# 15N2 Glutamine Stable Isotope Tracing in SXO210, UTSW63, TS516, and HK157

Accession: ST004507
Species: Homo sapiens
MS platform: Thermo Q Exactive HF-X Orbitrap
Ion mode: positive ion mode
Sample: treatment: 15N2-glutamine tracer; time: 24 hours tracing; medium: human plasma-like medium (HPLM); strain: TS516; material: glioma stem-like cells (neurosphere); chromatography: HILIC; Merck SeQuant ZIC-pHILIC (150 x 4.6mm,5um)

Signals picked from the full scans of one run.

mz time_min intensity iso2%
166.086 8.92 3.6e4 -
138.066 8.92 2.3e4 -
324.058 8.94 2.4e5 -
325.054 8.94 1.5e5 -
113.047 8.94 1.4e5 -
346.040 8.94 1.1e5 -
347.036 8.94 1.1e5 -
199.180 8.94 8.1e4 -
223.079 8.94 7.6e4 -
304.993 8.94 7.3e4 -
122.106 8.94 6.7e4 -
390.987 8.94 6.5e4 -
114.044 8.94 5.8e4 -
89.018 8.94 5.6e4 -
130.061 8.94 4.4e4 -
418.943 8.94 4.0e4 -
577.077 8.94 3.5e4 -
262.102 8.94 3.5e4 -
169.133 8.94 3.3e4 -
122.073 8.94 2.7e4 -
676.026 8.94 2.7e4 -
518.898 8.94 2.4e4 -
732.550 8.94 2.3e4 -
138.054 8.96 2.6e5 -
166.107 8.96 2.5e5 -
609.083 8.96 1.7e5 -
378.989 8.96 1.7e5 65
426.990 8.96 1.6e5 -
213.047 8.96 1.6e5 -
187.072 8.96 1.6e5 -
631.065 8.96 1.5e5 -
186.075 8.96 1.5e5 -
653.047 8.96 1.2e5 -
630.068 8.96 1.1e5 -
96.044 8.96 9.6e4 -
224.843 8.96 7.4e4 -
392.983 8.96 6.0e4 -
126.055 8.96 5.0e4 -
691.003 8.96 5.0e4 -
428.983 8.96 4.5e4 -
178.035 8.96 3.5e4 -
168.065 8.96 3.4e4 -
377.996 8.96 3.4e4 -
443.960 8.96 2.8e4 -
107.085 8.96 2.2e4 -
293.096 8.98 2.5e5 -
139.052 8.98 2.1e5 -
136.061 8.98 1.8e5 -
608.086 8.98 9.6e4 -
414.948 8.98 8.1e4 -
669.021 8.98 7.6e4 -
647.039 8.98 7.6e4 -
427.986 8.98 7.6e4 -
398.973 8.98 7.5e4 -
394.963 8.98 7.5e4 67
145.062 8.98 6.4e4 -
442.964 8.98 5.5e4 -
416.945 8.98 5.5e4 -
405.008 8.98 4.7e4 -
400.970 8.98 3.7e4 -
436.929 8.98 3.2e4 -
406.004 8.98 3.2e4 -
146.925 8.98 3.0e4 -
270.147 8.98 2.8e4 -
156.113 8.98 2.3e4 -
205.083 9.00 2.6e5 -
144.065 9.00 9.8e4 -
290.144 9.00 6.3e4 -
768.120 9.00 5.5e4 -
373.000 9.00 5.3e4 -
646.041 9.00 5.1e4 -
668.024 9.00 4.9e4 -
97.041 9.00 4.6e4 -
98.919 9.00 4.1e4 -
100.039 9.00 3.3e4 -
402.969 9.00 3.1e4 -
420.956 9.00 3.1e4 -
254.979 9.00 2.7e4 -
289.160 9.00 2.5e4 -
403.179 9.00 2.2e4 -
387.969 9.02 1.6e5 -
652.049 9.02 7.3e4 -
675.029 9.02 4.2e4 -
382.875 9.02 2.9e4 -
291.154 9.02 2.5e4 -
127.051 9.02 2.5e4 -
374.902 9.02 2.1e4 -
393.978 9.04 1.3e5 -
162.899 9.04 4.3e4 -
197.053 9.04 3.5e4 -
354.010 9.04 2.5e4 -
150.026 9.04 2.5e4 -
372.993 9.04 2.4e4 -
268.131 9.04 2.3e4 -
160.901 9.06 2.8e5 -
349.016 9.06 1.7e5 -
409.951 9.06 1.4e5 -
165.050 9.06 1.3e5 -
80.948 9.06 1.0e5 -
371.035 9.06 7.4e4 -
122.084 9.06 7.1e4 -
491.183 9.06 6.2e4 -
370.998 9.06 6.1e4 -
351.011 9.06 5.8e4 -
431.933 9.06 5.5e4 -
85.041 9.06 5.3e4 -
122.107 9.06 5.0e4 -
415.959 9.06 4.5e4 -
125.071 9.06 4.3e4 -
200.893 9.06 2.7e4 -
468.853 9.06 2.6e4 -
230.247 9.06 2.6e4 -
264.011 9.06 2.2e4 -
137.045 9.08 1.5e5 -
349.053 9.08 1.0e5 -
469.201 9.08 8.9e4 -
507.156 9.08 4.7e4 -
398.849 9.08 3.9e4 -
294.876 9.08 3.0e4 -
105.042 9.08 3.0e4 -
250.891 9.08 2.5e4 -
161.977 9.08 2.3e4 -
447.907 9.08 2.2e4 -
322.909 9.10 5.1e4 -
368.021 9.10 3.7e4 -
118.063 9.10 2.9e4 -
384.992 9.10 2.4e4 -
472.995 9.12 4.3e4 -
390.876 9.12 2.7e4 -
98.984 9.14 3.0e5 -
325.055 9.14 1.6e5 -
326.052 9.14 8.3e4 -
191.065 9.14 5.4e4 -
362.014 9.14 5.2e4 -
488.970 9.14 4.7e4 -
348.034 9.14 3.9e4 -
85.041 9.14 3.7e4 -
363.010 9.14 3.5e4 -
509.954 9.14 3.1e4 -
91.054 9.16 1.8e5 -
487.972 9.16 7.5e4 -
246.921 9.16 4.7e4 -
315.183 9.16 4.2e4 -
467.990 9.16 3.1e4 -
240.094 9.16 2.7e4 -
383.216 9.16 2.6e4 -
82.052 9.16 2.2e4 -
465.990 9.18 1.5e5 -
451.013 9.18 1.4e5 -
261.036 9.18 1.3e5 -
471.998 9.18 1.2e5 -
262.906 9.18 1.1e5 -
235.091 9.18 8.7e4 -
122.083 9.18 8.4e4 -
403.130 9.18 8.0e4 -
188.091 9.18 5.6e4 -
424.958 9.18 5.5e4 -
192.032 9.18 5.2e4 -
125.107 9.18 4.1e4 -
396.830 9.18 3.8e4 -
506.012 9.18 2.9e4 -
157.097 9.18 2.7e4 -
212.851 9.18 2.5e4 -
146.980 9.18 2.4e4 -
488.002 9.18 2.1e4 -
320.973 9.20 2.5e5 -
278.880 9.20 1.4e5 -
298.991 9.20 1.3e5 -
160.060 9.20 1.0e5 -
278.062 9.20 9.5e4 -
140.010 9.20 7.6e4 -
185.041 9.20 6.5e4 -
85.028 9.20 6.1e4 -
440.932 9.20 5.9e4 -
180.086 9.20 5.8e4 -
177.086 9.20 5.5e4 -
466.987 9.20 5.1e4 -
360.995 9.20 4.7e4 -
176.961 9.20 4.5e4 -
430.028 9.20 4.5e4 -
326.982 9.20 4.0e4 -
342.861 9.20 3.9e4 -
294.854 9.20 3.4e4 -
160.096 9.20 3.4e4 -
202.957 9.20 3.4e4 -
408.973 9.20 3.2e4 -
131.118 9.20 3.0e4 -
380.857 9.20 3.0e4 -
160.920 9.20 2.9e4 -
89.034 9.20 2.7e4 -
115.050 9.20 2.7e4 -
337.933 9.20 2.7e4 -
136.061 9.22 2.0e5 -
336.948 9.22 5.1e4 -
466.957 9.22 3.8e4 -
356.857 9.22 3.4e4 -
342.955 9.22 3.3e4 -
419.314 9.22 3.2e4 -
324.898 9.22 3.0e4 -
398.838 9.22 2.9e4 -
